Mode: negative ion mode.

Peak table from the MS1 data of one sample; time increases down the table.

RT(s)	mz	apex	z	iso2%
327	590.157	1.0e1	-	-
327	592.809	9.6e0	-	-
327	223.059	3.6e1	-	-
327	536.307	1.8e1	-	-
327	734.097	1.3e1	-	-
327	895.347	8.1e0	-	-
327	223.140	8.1e0	-	-
328	717.083	2.0e1	-	-
329	681.366	5.3e1	-	-
329	532.091	1.2e1	-	-
329	445.113	5.1e0	-	-
329	115.920	1.9e1	-	-
329	682.360	1.8e1	-	-
329	672.231	8.7e0	-	-
329	781.320	8.6e0	-	-
331	137.010	4.8e1	-	-
331	826.293	1.1e1	-	-
331	677.130	5.3e1	-	-
331	730.061	1.4e1	-	-
331	480.086	8.0e0	-	-
332	825.302	2.3e1	-	-
332	125.100	2.2e1	-	-
332	187.097	4.1e1	-	-
332	535.313	4.0e1	-	-
332	501.158	2.5e1	-	-
333	869.305	7.1e0	-	-
333	535.305	5.1e1	-	-
333	118.994	1.3e1	-	-
333	134.992	1.2e1	-	-
333	112.983	9.9e0	-	-
334	174.876	1.1e1	-	-
334	105.937	4.1e0	-	-
334	758.229	2.3e1	-	-
334	682.334	5.1e0	-	-
335	206.974	1.8e1	-	-
335	478.074	1.8e1	-	-
335	134.988	1.7e1	-	-
335	103.925	1.5e1	-	-
335	451.067	1.2e1	-	-
335	125.930	3.1e0	-	-
336	775.272	1.5e1	-	-
336	462.087	1.1e1	-	-
336	774.108	7.1e0	-	-
337	730.045	1.5e1	-	-
337	257.126	1.0e1	-	-
337	103.921	1.7e1	-	-
337	162.985	1.5e1	-	-
337	801.299	8.8e0	-	-
338	679.146	1.2e1	-	-
338	521.331	4.1e0	-	-
338	453.162	4.1e0	-	-
338	763.269	1.0e1	-	-
339	523.347	5.2e1	-	-
339	102.951	3.2e1	-	-
339	387.162	2.9e1	-	-
339	517.126	6.1e0	-	-
339	945.332	5.1e0	-	-
339	178.980	1.3e1	-	-
339	732.063	6.1e0	-	-
339	680.152	5.7e0	-	-
339	735.296	4.1e0	-	-
340	748.275	7.1e0	-	-
340	673.219	4.5e0	-	-
340	207.102	1.4e1	-	-
341	713.235	7.1e0	-	-
341	144.924	6.1e0	-	-
341	621.319	1.3e1	-	-
341	577.132	7.1e0	-	-
341	603.337	7.1e0	-	-
342	427.165	2.7e1	-	-
342	262.859	1.1e1	-	-
342	352.856	8.7e0	-	-
342	179.115	4.1e0	-	-
343	100.938	9.1e0	-	-
344	587.165	3.4e1	-	-
344	647.262	2.0e1	-	-
344	544.175	1.8e1	-	-
344	521.331	5.9e1	-	-
344	663.263	5.7e1	-	-
344	664.257	2.4e1	-	-
344	484.078	1.3e1	-	-
345	137.008	4.9e1	-	-
345	603.277	3.0e1	-	-
345	619.284	2.2e1	-	-
345	145.926	1.1e1	-	-
345	701.073	8.1e0	-	-
345	133.017	8.1e0	-	-
345	223.063	5.6e1	-	-
345	493.091	1.4e1	-	-
345	117.930	1.3e1	-	-
345	103.922	1.3e1	-	-
345	731.041	8.1e0	-	-
346	367.101	5.4e1	-	-
346	1237.277	1.2e1	-	-
346	173.871	1.0e1	-	-
346	648.256	8.8e0	-	-
346	745.291	3.5e1	-	-
346	764.312	2.9e1	-	-
346	693.101	2.4e1	-	-
346	841.293	6.1e0	-	-
